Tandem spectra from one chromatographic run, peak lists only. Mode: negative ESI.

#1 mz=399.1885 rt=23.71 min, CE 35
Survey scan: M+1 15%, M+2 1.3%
strong (>30%): 270.171 213.121
medium (5-30%): 128.016 185.080
weak (<5%): 355.301 233.066 141.068

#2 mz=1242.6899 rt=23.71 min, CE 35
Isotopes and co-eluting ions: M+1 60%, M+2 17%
strong (>30%): 1212.687
medium (5-30%): 1051.677 1224.741 626.465
weak (<5%): 999.688 1194.678 1068.638

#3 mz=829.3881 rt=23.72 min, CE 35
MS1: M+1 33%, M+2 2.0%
strong (>30%): 812.416 630.468 811.400 613.348 454.377 785.530 472.397 714.417 356.286 670.365

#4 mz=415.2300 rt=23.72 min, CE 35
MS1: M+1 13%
strong (>30%): 397.280
medium (5-30%): 380.268 284.167 242.140 398.312
weak (<5%): 266.097 385.301 241.105 300.254 355.280

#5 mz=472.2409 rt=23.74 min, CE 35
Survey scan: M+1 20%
strong (>30%): 454.273 357.350
medium (5-30%): 339.255 455.300 340.330 436.254

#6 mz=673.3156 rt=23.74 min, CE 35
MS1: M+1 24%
strong (>30%): 656.477 544.377
medium (5-30%): 655.387 499.382 631.508 397.305 527.392 638.395 526.312 415.247

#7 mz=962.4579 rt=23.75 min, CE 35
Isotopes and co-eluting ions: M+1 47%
strong (>30%): 944.491 918.568 684.429
medium (5-30%): 945.531 702.445 932.491 539.403 666.405 847.485 914.483

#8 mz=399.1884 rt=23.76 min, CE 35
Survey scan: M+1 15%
strong (>30%): 270.211
medium (5-30%): 213.201 127.941 185.085
weak (<5%): 355.251

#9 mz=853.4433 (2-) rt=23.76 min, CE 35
strong (>30%): 813.642
medium (5-30%): 801.636 792.708 1533.868 822.537
weak (<5%): 835.641 800.597 804.682 1015.683

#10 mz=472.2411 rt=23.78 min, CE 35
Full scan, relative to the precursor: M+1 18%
strong (>30%): 454.284 357.291
medium (5-30%): 339.282 455.246 340.321 436.237
weak (<5%): 411.354

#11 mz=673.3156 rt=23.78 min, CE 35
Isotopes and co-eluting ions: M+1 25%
strong (>30%): 656.452 544.440
medium (5-30%): 655.417 499.312 397.343 527.450 631.396 638.414 241.178 526.334

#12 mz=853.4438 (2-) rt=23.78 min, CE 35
strong (>30%): 813.620
medium (5-30%): 801.532 792.512 835.586 1533.851 822.521
weak (<5%): 800.591 802.159 688.536

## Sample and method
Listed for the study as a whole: food metagenome, blank sample
Acquired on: LTQ-FT (Thermo Fisher Scientific)
This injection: organism: food metagenome; food: Cheeses (processed)
Data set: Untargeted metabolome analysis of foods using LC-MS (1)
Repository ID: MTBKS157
